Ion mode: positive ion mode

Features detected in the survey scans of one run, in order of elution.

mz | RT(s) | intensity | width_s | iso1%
635.628 | 943 | 9.9e1 | 9 | -
702.683 | 943 | 7.6e1 | 12 | -
485.495 | 943 | 7.3e1 | 14 | -
472.482 | 943 | 6.0e1 | 4 | -
672.543 | 943 | 5.2e1 | 4 | -
313.245 | 943 | 5.0e1 | 6 | -
432.362 | 943 | 4.4e1 | 12 | -
516.453 | 944 | 1.3e2 | 23 | -
674.657 | 944 | 1.2e2 | 16 | -
700.624 | 944 | 1.2e2 | 6 | -
487.386 | 944 | 9.9e1 | 13 | -
652.668 | 944 | 9.5e1 | 8 | -
461.380 | 944 | 8.1e1 | 10 | -
397.343 | 944 | 8.0e1 | 12 | -
654.587 | 944 | 7.8e1 | 4 | -
460.387 | 944 | 7.3e1 | 17 | -
408.359 | 944 | 7.1e1 | 12 | -
486.405 | 944 | 6.9e1 | 3 | -
760.563 | 944 | 5.7e1 | 4 | -
382.343 | 944 | 4.5e1 | 7 | -
584.518 | 944 | 1.7e2 | 4 | -
630.597 | 944 | 1.6e2 | 3 | -
485.389 | 944 | 1.2e2 | 7 | -
499.507 | 944 | 8.1e1 | 7 | -
645.606 | 944 | 8.0e1 | 6 | -
689.668 | 944 | 5.3e1 | 6 | -
697.614 | 944 | 5.1e1 | 3 | -
458.356 | 944 | 4.4e1 | 3 | -
860.534 | 944 | 4.3e1 | 6 | -
447.369 | 945 | 1.1e2 | 20 | -
934.630 | 945 | 1.0e2 | 8 | -
682.624 | 945 | 7.3e1 | 5 | -
747.561 | 945 | 5.6e1 | 7 | -
349.285 | 945 | 5.3e1 | 5 | -
679.677 | 945 | 5.2e1 | 4 | -
630.473 | 945 | 4.8e1 | 5 | -
526.433 | 945 | 1.5e2 | 29 | -
415.313 | 945 | 6.5e1 | 5 | -
687.647 | 945 | 4.6e1 | 4 | -
398.368 | 945 | 4.2e1 | 4 | -
381.323 | 945 | 4.2e1 | 4 | -
605.574 | 946 | 1.4e2 | 5 | -
541.555 | 946 | 1.1e2 | 21 | -
401.290 | 946 | 1.1e2 | 16 | -
436.388 | 946 | 1.0e2 | 33 | -
446.359 | 946 | 6.9e1 | 4 | -
542.567 | 946 | 6.6e1 | 3 | -
921.724 | 946 | 5.6e1 | 17 | -
458.469 | 946 | 4.5e1 | 7 | -
628.561 | 946 | 1.6e2 | 5 | -
529.432 | 946 | 1.5e2 | 20 | -
587.526 | 946 | 1.4e2 | 12 | -
599.514 | 946 | 1.3e2 | 5 | -
585.504 | 946 | 1.3e2 | 13 | -
467.431 | 946 | 1.3e2 | 14 | -
487.394 | 946 | 1.3e2 | 5 | -
503.427 | 946 | 1.2e2 | 9 | -
543.467 | 946 | 1.1e2 | 5 | -
448.388 | 946 | 1.0e2 | 18 | -
621.612 | 946 | 9.7e1 | 5 | -
514.432 | 946 | 8.6e1 | 9 | -
391.294 | 946 | 8.1e1 | 5 | -
419.342 | 946 | 6.9e1 | 9 | -
696.637 | 946 | 6.7e1 | 6 | -
692.693 | 946 | 6.4e1 | 5 | -
486.505 | 946 | 5.8e1 | 7 | -
420.354 | 946 | 5.6e1 | 8 | -
428.420 | 946 | 5.4e1 | 15 | -
740.663 | 946 | 5.2e1 | 3 | -
405.333 | 946 | 4.8e1 | 6 | -
375.274 | 946 | 4.1e1 | 8 | -
452.415 | 947 | 1.7e2 | 20 | -
483.469 | 947 | 1.2e2 | 8 | -
498.398 | 947 | 1.0e2 | 20 | -
647.623 | 947 | 9.0e1 | 9 | -
686.652 | 947 | 8.0e1 | 8 | -
938.586 | 947 | 7.9e1 | 18 | -
686.527 | 947 | 5.4e1 | 3 | -
339.275 | 947 | 4.2e1 | 3 | -
582.596 | 947 | 1.6e2 | 16 | 46
610.617 | 947 | 1.6e2 | 4 | 51
746.566 | 947 | 9.0e1 | 11 | -
637.646 | 947 | 8.6e1 | 4 | -
528.550 | 947 | 7.7e1 | 16 | -
394.344 | 947 | 7.5e1 | 3 | -
426.401 | 947 | 7.5e1 | 18 | -
639.531 | 947 | 6.9e1 | 7 | -
434.378 | 947 | 6.4e1 | 4 | -
393.227 | 947 | 5.8e1 | 4 | -
402.305 | 947 | 3.7e1 | 3 | -
573.501 | 948 | 1.6e2 | 12 | -
633.606 | 948 | 1.1e2 | 4 | -
599.527 | 948 | 1.1e2 | 9 | -
462.404 | 948 | 1.0e2 | 62 | -
513.520 | 948 | 9.8e1 | 36 | -
471.370 | 948 | 7.7e1 | 7 | -
569.476 | 948 | 7.4e1 | 4 | -
671.603 | 948 | 7.2e1 | 4 | -
412.383 | 948 | 5.1e1 | 4 | -
728.707 | 948 | 3.7e1 | 4 | -
598.534 | 948 | 1.7e2 | 10 | -
664.666 | 948 | 1.4e2 | 29 | -
406.932 | 948 | 1.3e2 | 6 | 35
502.438 | 948 | 1.2e2 | 37 | -
435.370 | 948 | 1.2e2 | 132 | -
449.385 | 948 | 1.1e2 | 28 | -
141.964 | 948 | 1.0e2 | 11 | -
456.448 | 948 | 9.4e1 | 2 | -
425.383 | 948 | 9.4e1 | 8 | -
469.456 | 948 | 8.1e1 | 7 | -
141.991 | 948 | 7.6e1 | 6 | -
706.687 | 948 | 6.3e1 | 5 | -
457.357 | 948 | 6.2e1 | 7 | -
102.095 | 948 | 5.3e1 | 3 | -
642.585 | 949 | 1.6e2 | 9 | -
660.631 | 949 | 1.5e2 | 7 | 57
656.582 | 949 | 1.5e2 | 13 | -
555.455 | 949 | 8.6e1 | 4 | -
366.317 | 949 | 8.5e1 | 3 | -
354.205 | 949 | 5.6e1 | 5 | -
431.335 | 949 | 5.2e1 | 12 | -
398.222 | 949 | 4.9e1 | 4 | -
597.503 | 949 | 1.1e2 | 13 | -
501.411 | 949 | 1.0e2 | 9 | -
488.421 | 949 | 1.0e2 | 14 | -
647.629 | 949 | 9.2e1 | 7 | -
243.891 | 949 | 7.9e1 | 18 | -
341.283 | 949 | 6.9e1 | 11 | -
368.314 | 949 | 4.3e1 | 3 | -
533.487 | 950 | 1.7e2 | 40 | -
526.428 | 950 | 1.6e2 | 14 | -
515.429 | 950 | 1.1e2 | 17 | -
486.406 | 950 | 7.0e1 | 5 | -
472.489 | 950 | 5.4e1 | 6 | -
493.453 | 950 | 1.6e2 | 33 | -
559.495 | 950 | 1.6e2 | 18 | -
438.398 | 950 | 1.5e2 | 36 | -
464.418 | 950 | 1.4e2 | 8 | -
690.673 | 950 | 9.8e1 | 6 | -
513.419 | 950 | 8.8e1 | 8 | -
380.327 | 950 | 8.5e1 | 3 | -
486.397 | 950 | 7.9e1 | 7 | -
407.340 | 950 | 7.6e1 | 25 | -
514.535 | 950 | 7.2e1 | 32 | -
704.701 | 950 | 7.1e1 | 5 | -
469.363 | 950 | 6.5e1 | 8 | -
351.280 | 950 | 5.7e1 | 4 | -
103.962 | 950 | 4.6e1 | 13 | -
395.342 | 950 | 4.5e1 | 6 | -
327.263 | 950 | 3.5e1 | 7 | -
542.456 | 951 | 1.6e2 | 25 | -
601.535 | 951 | 1.4e2 | 10 | -
670.595 | 951 | 1.3e2 | 8 | -
527.534 | 951 | 9.9e1 | 4 | -
421.355 | 951 | 9.9e1 | 13 | -
704.689 | 951 | 8.1e1 | 4 | -
500.516 | 951 | 6.8e1 | 4 | -
149.029 | 951 | 6.8e1 | 43 | -
718.721 | 951 | 4.4e1 | 5 | -
516.455 | 951 | 1.5e2 | 27 | -
617.575 | 951 | 1.4e2 | 6 | -
571.479 | 951 | 1.4e2 | 15 | -
543.456 | 951 | 1.2e2 | 7 | -
499.505 | 951 | 8.7e1 | 9 | -
366.323 | 951 | 8.6e1 | 9 | -
692.696 | 951 | 7.6e1 | 5 | -
706.705 | 951 | 6.1e1 | 10 | -
415.315 | 951 | 6.0e1 | 5 | -
511.388 | 951 | 5.8e1 | 4 | -
273.175 | 951 | 5.7e1 | 5 | -
744.574 | 951 | 5.0e1 | 6 | -
732.725 | 951 | 3.6e1 | 4 | -
646.626 | 952 | 1.6e2 | 3 | -
658.513 | 952 | 1.4e2 | 31 | 65
678.680 | 952 | 1.0e2 | 18 | -
668.606 | 952 | 9.6e1 | 9 | -
582.486 | 952 | 7.3e1 | 18 | -
485.493 | 952 | 6.7e1 | 9 | -
689.672 | 952 | 5.6e1 | 9 | -
584.510 | 952 | 1.7e2 | 3 | -
481.451 | 952 | 1.4e2 | 16 | -
640.595 | 952 | 1.3e2 | 3 | -
611.628 | 952 | 7.4e1 | 3 | -
703.552 | 952 | 7.4e1 | 4 | -
541.440 | 952 | 7.3e1 | 6 | -
365.294 | 952 | 7.2e1 | 25 | -
790.590 | 952 | 6.7e1 | 14 | -
367.316 | 952 | 6.4e1 | 6 | -
349.283 | 952 | 5.4e1 | 4 | -
511.506 | 953 | 1.5e2 | 4 | -
517.442 | 953 | 1.4e2 | 5 | -
619.594 | 953 | 1.4e2 | 19 | -
363.271 | 953 | 8.9e1 | 3 | -
427.387 | 953 | 8.0e1 | 6 | -
446.363 | 953 | 7.7e1 | 3 | -
468.373 | 953 | 7.7e1 | 5 | -
615.530 | 953 | 1.7e2 | 16 | -
664.667 | 953 | 1.4e2 | 12 | 56
498.405 | 953 | 1.3e2 | 6 | -
712.644 | 953 | 8.8e1 | 9 | -
353.293 | 953 | 7.5e1 | 9 | -
644.487 | 953 | 6.3e1 | 6 | -
653.569 | 953 | 6.2e1 | 3 | -
429.328 | 953 | 5.4e1 | 3 | -
432.357 | 953 | 5.0e1 | 5 | -
468.452 | 954 | 1.6e2 | 16 | -
702.544 | 954 | 1.4e2 | 17 | -
497.492 | 954 | 1.3e2 | 3 | -
658.505 | 954 | 1.2e2 | 4 | -
475.393 | 954 | 1.0e2 | 7 | -
700.658 | 954 | 8.2e1 | 8 | -
460.387 | 954 | 7.0e1 | 4 | -
740.658 | 954 | 6.7e1 | 4 | -
585.513 | 954 | 1.2e2 | 9 | -
363.277 | 954 | 1.1e2 | 6 | -
499.402 | 954 | 1.1e2 | 22 | -
631.597 | 954 | 1.1e2 | 3 | -
439.399 | 954 | 9.5e1 | 12 | -
338.344 | 954 | 7.7e1 | 8 | -
500.525 | 954 | 6.4e1 | 14 | -
367.310 | 954 | 6.3e1 | 6 | -
415.304 | 954 | 6.3e1 | 5 | -
683.614 | 954 | 5.1e1 | 8 | -
718.711 | 954 | 4.8e1 | 4 | -
598.628 | 954 | 4.8e1 | 3 | -
402.298 | 954 | 4.2e1 | 11 | -
556.463 | 955 | 1.6e2 | 8 | -
610.621 | 955 | 1.6e2 | 7 | -
396.343 | 955 | 1.3e2 | 11 | -
451.394 | 955 | 1.2e2 | 13 | -
541.553 | 955 | 1.2e2 | 21 | -
649.628 | 955 | 1.1e2 | 2 | -
569.583 | 955 | 9.3e1 | 29 | -
611.540 | 955 | 7.1e1 | 6 | -
686.535 | 955 | 6.6e1 | 4 | -
420.359 | 955 | 5.9e1 | 6 | -
691.695 | 955 | 5.5e1 | 7 | -
273.170 | 955 | 5.5e1 | 21 | -
619.476 | 955 | 5.1e1 | 6 | -
603.556 | 955 | 1.5e2 | 4 | -
527.540 | 955 | 9.0e1 | 23 | -
141.001 | 955 | 8.6e1 | 31 | -
474.406 | 955 | 8.2e1 | 10 | -
497.382 | 955 | 6.2e1 | 11 | -
581.466 | 955 | 5.2e1 | 7 | -
413.293 | 955 | 3.7e1 | 4 | -
477.417 | 956 | 1.3e2 | 23 | -
684.598 | 956 | 1.3e2 | 3 | -
437.375 | 956 | 1.3e2 | 5 | -
436.383 | 956 | 1.2e2 | 12 | -
501.422 | 956 | 1.2e2 | 6 | -
678.685 | 956 | 1.1e2 | 5 | -
635.626 | 956 | 1.0e2 | 6 | -
460.377 | 956 | 8.4e1 | 12 | -
668.597 | 956 | 8.3e1 | 7 | -
282.288 | 956 | 6.7e1 | 3 | -
702.695 | 956 | 6.6e1 | 5 | -
444.357 | 956 | 6.1e1 | 4 | -
703.679 | 956 | 4.5e1 | 4 | -
142.994 | 956 | 3.8e1 | 3 | -
529.441 | 956 | 1.6e2 | 22 | -
660.636 | 956 | 1.5e2 | 10 | -
465.418 | 956 | 1.3e2 | 5 | -
621.607 | 956 | 1.3e2 | 10 | -
476.422 | 956 | 1.2e2 | 15 | -
664.674 | 956 | 1.2e2 | 6 | -
629.562 | 956 | 1.2e2 | 8 | -
609.614 | 956 | 1.1e2 | 6 | -
448.382 | 956 | 9.7e1 | 4 | -
443.334 | 956 | 8.1e1 | 5 | -
568.458 | 956 | 6.9e1 | 3 | -
393.317 | 956 | 6.0e1 | 4 | -
291.262 | 956 | 6.0e1 | 4 | -
653.676 | 956 | 5.2e1 | 8 | -
145.962 | 956 | 4.7e1 | 20 | -
431.345 | 956 | 4.7e1 | 7 | -
675.531 | 956 | 4.0e1 | 7 | -
336.304 | 956 | 3.8e1 | 4 | -
458.476 | 956 | 3.7e1 | 5 | -
511.500 | 957 | 1.6e2 | 34 | -
354.296 | 957 | 7.6e1 | 20 | -
611.633 | 957 | 7.5e1 | 7 | -
625.532 | 957 | 6.9e1 | 4 | -
639.664 | 957 | 6.0e1 | 3 | -
519.467 | 957 | 1.6e2 | 25 | -
182.973 | 957 | 1.1e2 | 6 | -
701.604 | 957 | 9.3e1 | 3 | -
682.628 | 957 | 8.4e1 | 10 | -
291.258 | 957 | 6.0e1 | 28 | -
442.348 | 957 | 4.9e1 | 6 | -
717.550 | 957 | 4.8e1 | 10 | -
533.483 | 958 | 1.6e2 | 24 | -
654.601 | 958 | 1.1e2 | 9 | -
391.295 | 958 | 1.1e2 | 21 | -
649.644 | 958 | 1.1e2 | 19 | -
698.631 | 958 | 1.0e2 | 6 | -
596.515 | 958 | 8.1e1 | 7 | -
471.361 | 958 | 6.4e1 | 3 | -
286.912 | 958 | 3.7e1 | 6 | -
369.326 | 958 | 3.7e1 | 6 | -
543.450 | 958 | 1.2e2 | 7 | -
672.638 | 958 | 1.2e2 | 27 | -
488.415 | 958 | 1.2e2 | 16 | -
527.438 | 958 | 1.1e2 | 13 | -
597.495 | 958 | 8.5e1 | 4 | -
486.399 | 958 | 7.0e1 | 4 | -
570.595 | 958 | 6.8e1 | 10 | -
351.275 | 958 | 6.3e1 | 3 | -
412.389 | 958 | 6.1e1 | 18 | -
479.434 | 959 | 1.4e2 | 29 | -
441.376 | 959 | 1.4e2 | 3 | -
613.529 | 959 | 1.2e2 | 13 | -
459.362 | 959 | 1.1e2 | 17 | -
666.675 | 959 | 1.0e2 | 4 | -
692.693 | 959 | 9.1e1 | 3 | -
673.622 | 959 | 7.0e1 | 5 | -
687.652 | 959 | 6.3e1 | 5 | -
921.712 | 959 | 5.5e1 | 9 | -
395.347 | 959 | 4.8e1 | 4 | -
542.448 | 959 | 1.6e2 | 24 | -
477.417 | 959 | 1.3e2 | 11 | -
672.628 | 959 | 1.2e2 | 5 | -
186.986 | 959 | 9.1e1 | 24 | -
499.510 | 959 | 8.0e1 | 4 | -
696.645 | 959 | 7.4e1 | 6 | -
716.694 | 959 | 7.0e1 | 6 | -
707.493 | 959 | 6.3e1 | 6 | -
661.498 | 959 | 5.8e1 | 4 | -
663.472 | 959 | 5.4e1 | 6 | -
728.694 | 959 | 4.9e1 | 7 | -
584.503 | 960 | 1.6e2 | 6 | -
601.546 | 960 | 1.3e2 | 7 | -
366.321 | 960 | 1.1e2 | 54 | -
569.578 | 960 | 1.0e2 | 5 | -
542.565 | 960 | 8.8e1 | 11 | -
365.291 | 960 | 8.3e1 | 22 | -
408.361 | 960 | 8.1e1 | 4 | -
415.310 | 960 | 7.4e1 | 9 | -
102.095 | 960 | 6.7e1 | 5 | -
273.174 | 960 | 5.8e1 | 9 | -
458.372 | 960 | 5.0e1 | 7 | -
707.701 | 960 | 4.7e1 | 5 | -
603.558 | 960 | 1.6e2 | 17 | -
656.579 | 960 | 1.5e2 | 3 | -
461.384 | 960 | 1.1e2 | 16 | -
451.400 | 960 | 1.1e2 | 5 | -
651.654 | 960 | 8.3e1 | 3 | -
363.284 | 960 | 7.8e1 | 7 | -
570.606 | 960 | 5.5e1 | 4 | -
703.680 | 960 | 4.9e1 | 5 | -
395.224 | 960 | 3.9e1 | 4 | -
674.649 | 961 | 1.4e2 | 11 | -
587.527 | 961 | 1.3e2 | 12 | -
599.523 | 961 | 1.2e2 | 6 | -
652.661 | 961 | 1.2e2 | 9 | -
512.422 | 961 | 1.2e2 | 5 | -
425.376 | 961 | 1.1e2 | 14 | -
661.632 | 961 | 1.0e2 | 7 | -
663.657 | 961 | 9.3e1 | 13 | -
746.564 | 961 | 8.9e1 | 16 | -
422.377 | 961 | 8.7e1 | 2 | -
456.454 | 961 | 8.5e1 | 18 | -
611.519 | 961 | 7.6e1 | 7 | -
465.335 | 961 | 6.8e1 | 5 | -
659.627 | 961 | 6.4e1 | 7 | -
581.579 | 961 | 1.6e2 | 33 | -
525.523 | 961 | 1.5e2 | 5 | -
676.667 | 961 | 1.4e2 | 22 | -
573.515 | 961 | 1.3e2 | 9 | -
515.437 | 961 | 1.1e2 | 11 | -
712.626 | 961 | 1.0e2 | 11 | -
641.562 | 961 | 9.6e1 | 6 | -
468.381 | 961 | 9.4e1 | 4 | -
442.441 | 961 | 5.5e1 | 7 | -
444.346 | 961 | 5.2e1 | 3 | -
113.021 | 961 | 4.6e1 | 10 | -
497.483 | 962 | 1.3e2 | 17 | -
595.600 | 962 | 1.1e2 | 4 | -
470.468 | 962 | 1.1e2 | 8 | -
474.399 | 962 | 8.5e1 | 9 | -
353.291 | 962 | 7.5e1 | 3 | -
313.244 | 962 | 6.6e1 | 9 | -
282.282 | 962 | 5.6e1 | 7 | -
718.713 | 962 | 5.5e1 | 9 | -
471.479 | 962 | 3.7e1 | 6 | -
598.524 | 962 | 1.4e2 | 10 | -
451.403 | 962 | 1.3e2 | 3 | -
514.436 | 962 | 1.1e2 | 10 | -
703.549 | 962 | 8.4e1 | 7 | -
677.661 | 962 | 8.0e1 | 13 | -
714.682 | 962 | 7.5e1 | 6 | -
434.373 | 962 | 7.3e1 | 21 | -
407.342 | 962 | 6.1e1 | 5 | -
472.395 | 962 | 5.4e1 | 4 | -
378.315 | 962 | 4.2e1 | 9 | -
426.399 | 963 | 1.6e2 | 10 | -
466.430 | 963 | 1.6e2 | 3 | -
493.449 | 963 | 1.5e2 | 25 | -
423.361 | 963 | 1.4e2 | 81 | -
511.504 | 963 | 1.4e2 | 9 | -
